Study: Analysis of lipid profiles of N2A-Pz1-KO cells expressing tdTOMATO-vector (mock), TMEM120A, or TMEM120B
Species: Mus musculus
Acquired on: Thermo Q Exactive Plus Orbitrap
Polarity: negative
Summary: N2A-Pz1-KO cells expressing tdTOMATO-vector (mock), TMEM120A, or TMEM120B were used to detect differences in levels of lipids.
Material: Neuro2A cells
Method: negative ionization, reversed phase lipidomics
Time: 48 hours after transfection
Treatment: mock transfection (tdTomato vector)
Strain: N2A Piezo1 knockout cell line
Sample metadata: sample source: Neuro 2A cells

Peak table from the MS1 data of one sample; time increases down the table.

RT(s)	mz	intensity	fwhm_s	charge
781	717.4894	6.4e4	11	-
782	686.4776	3.1e5	13	1
782	834.3047	2.5e5	11	-
782	710.4770	1.5e5	9	1
782	747.9414	1.1e5	6	-
782	708.5277	1.0e5	12	-
782	580.5388	8.7e4	10	-
782	410.3143	5.9e4	9	-
782	472.4450	5.7e4	12	-
782	487.3598	5.6e4	6	-
782	621.4016	5.6e4	20	-
782	398.3321	5.0e4	9	-
782	351.2205	4.5e4	8	-
782	234.0260	4.3e4	5	-
782	764.5595	1.6e5	2	-
782	755.4871	9.9e4	8	-
782	920.5645	4.9e4	5	-
782	288.9976	4.4e4	13	-
783	775.5356	2.1e5	11	-
783	895.5724	2.1e5	9	1
783	389.2694	6.0e4	6	-
783	819.5410	6.0e4	10	-
783	267.1601	5.8e4	31	-
783	837.2813	5.0e4	6	-
783	919.5551	4.8e4	8	-
783	899.5674	2.1e5	12	1
783	925.5894	2.1e5	7	1
783	839.5600	1.8e5	6	1
783	579.5354	1.7e5	10	-
783	443.3354	1.6e5	9	1
783	409.3109	1.5e5	11	-
783	419.3140	1.5e5	6	1
783	959.5293	1.1e5	6	-
783	687.5460	7.8e4	11	1
783	733.5393	7.7e4	10	-
783	940.5332	7.4e4	6	-
783	850.5840	5.0e4	15	-
784	708.4467	2.1e5	11	-
784	399.3286	2.0e5	12	1
784	429.3756	1.5e5	9	-
784	736.4776	1.5e5	10	1
784	411.3478	1.3e5	27	-
784	668.6557	8.2e4	11	-
784	1013.8661	6.0e4	4	-
784	718.4673	5.9e4	15	-
784	868.6312	5.6e4	9	-
784	261.0416	5.3e4	15	-
784	433.2990	5.0e4	10	-
784	806.5567	2.2e5	17	1
784	442.3390	1.2e5	7	-
784	812.6634	1.0e5	12	-
784	688.5386	9.0e4	12	-
784	760.9492	7.1e4	10	-
784	937.5831	6.7e4	12	-
785	665.4223	1.4e5	9	-
785	905.6023	7.0e4	8	-
785	985.8349	5.9e4	10	-
785	409.3684	8.0e4	13	-
786	709.4498	1.1e5	5	-
786	852.5658	5.2e4	8	-
786	316.9074	4.6e4	5	-
786	383.3528	2.9e5	19	-
786	873.5802	2.7e5	7	-
786	687.5353	2.3e5	4	-
786	891.5800	9.3e4	10	-
786	988.7980	8.7e4	3	-
786	953.5775	7.7e4	6	-
786	920.5648	4.4e4	8	-
787	479.3226	9.9e4	11	-
787	550.5278	9.5e4	7	-
787	655.4210	5.8e4	19	-
787	849.5258	5.3e4	15	-
787	401.3440	5.3e4	9	-
787	822.5049	4.7e4	5	-
787	1052.5768	4.7e4	13	-
787	528.4263	4.6e4	11	-
787	219.0300	4.3e4	7	-
787	763.8749	4.3e4	5	-
787	740.5010	3.3e5	8	1
787	868.5861	1.5e5	16	1
787	928.5517	1.5e5	7	1
787	813.6672	7.4e4	8	-
787	1027.5737	6.7e4	5	-
787	257.2393	6.7e4	2	-
787	908.5652	6.3e4	10	-
787	659.5127	4.7e4	11	-
787	747.4999	4.7e4	11	-
787	201.1132	4.5e4	40	-
788	748.5523	2.3e5	9	-
788	760.4958	1.3e5	8	-
788	934.2983	5.7e4	10	-
788	832.5327	4.5e4	7	-
788	549.5244	1.5e5	11	-
788	768.5245	1.4e5	7	-
788	801.5498	1.0e5	10	-
788	690.4949	8.6e4	6	-
788	651.9482	5.9e4	5	-
788	412.3511	5.8e4	10	-
788	315.2287	4.4e4	11	-
789	898.5916	1.4e5	8	1
789	1191.7722	1.4e5	9	-
789	827.5820	1.3e5	15	-
789	878.6592	1.2e5	10	1
789	790.5248	6.5e4	4	-
789	957.5721	6.3e4	15	-
789	878.5785	5.1e4	10	-
789	593.5509	4.2e4	7	-
789	906.6071	1.2e5	5	1
789	384.3561	7.9e4	20	-
789	989.8014	6.9e4	7	-
789	461.3331	6.4e4	11	-
789	390.2919	5.3e4	5	-
789	995.5868	5.2e4	9	-
789	651.9120	4.6e4	6	-
790	795.6486	1.1e5	8	-
790	969.6126	8.0e4	8	1
790	734.4620	6.7e4	9	-
790	253.1444	4.8e4	23	-
790	768.5588	8.5e4	11	-
790	892.5320	8.1e4	12	-
790	805.5016	4.6e4	5	-
791	460.3298	3.3e5	11	-
791	897.5883	2.5e5	7	-
791	690.4361	1.1e5	8	1
791	736.5501	5.0e4	9	-
791	820.5512	1.8e5	8	-
791	857.5558	1.7e5	8	-
791	773.5548	1.1e5	13	-
791	695.5073	8.1e4	13	-
791	734.5349	7.3e4	8	-
791	690.5081	6.5e4	6	-
791	1193.7789	5.5e4	5	-
791	453.3946	5.5e4	17	-
791	443.3910	5.4e4	9	-
791	799.6644	4.9e4	6	-
791	630.5102	4.1e4	7	-
792	893.5361	6.6e4	6	-
792	859.5555	5.5e4	12	-
792	737.4962	2.6e5	13	-
792	902.5867	1.6e5	11	-
792	257.2395	7.6e4	7	-
792	781.5021	6.4e4	14	-
792	803.5443	6.0e4	8	-
792	413.2890	5.4e4	11	-
793	772.5519	2.4e5	15	-
793	816.5681	1.3e5	11	-
793	326.3142	1.2e5	10	-
793	1192.7759	1.0e5	9	-
793	701.5045	8.8e4	13	-
793	720.5191	7.3e4	15	-
793	716.4994	7.0e4	9	-
793	606.3769	5.6e4	9	-
793	622.3725	4.7e4	11	-
793	232.0488	4.7e4	11	-
793	256.2395	4.2e4	9	-
793	810.5090	4.2e4	6	-
793	795.5394	7.8e4	20	-
793	522.3219	5.1e4	15	-
793	467.4101	4.4e4	12	-
793	797.5541	4.4e4	16	-
793	277.1443	4.2e4	11	-
794	840.5710	2.5e5	4	-
794	544.4496	1.4e5	8	1
794	854.5855	8.5e4	13	-
794	851.5666	7.9e4	20	-
794	894.6008	4.7e4	13	-
794	687.4977	4.5e4	11	-
794	571.4689	3.1e5	13	1
794	722.5349	1.2e5	10	-
794	738.4991	7.8e4	8	-
794	794.5928	7.0e4	13	-
794	271.2278	5.6e4	22	-
794	592.4340	5.0e4	4	-
794	219.0300	4.1e4	9	-
795	901.5832	2.7e5	12	-
795	768.5142	1.2e5	13	-
795	648.3878	4.5e4	10	-
796	694.5039	2.1e5	12	-
796	662.4759	1.9e5	11	1
796	804.5679	1.2e5	8	-
796	226.0575	1.1e5	16	-
796	412.2854	8.8e4	10	-
796	468.2470	4.6e4	4	-
796	445.0631	4.2e4	12	-
796	425.3633	3.2e5	11	1
796	633.4862	2.7e5	11	1
796	1115.2243	2.3e5	8	-
796	382.3769	1.7e5	15	-
796	716.5245	1.5e5	7	1
796	860.5453	1.3e5	12	-
796	299.2225	5.2e4	13	-
796	935.5845	4.6e4	6	-
796	352.3298	4.5e4	10	-
797	848.5226	5.6e4	13	-
797	787.5145	5.2e4	3	-
797	794.5406	2.2e5	11	-
797	713.4966	8.8e4	23	-
797	1014.8131	7.6e4	16	1
797	858.5527	7.4e4	9	-
797	239.0955	5.0e4	5	-
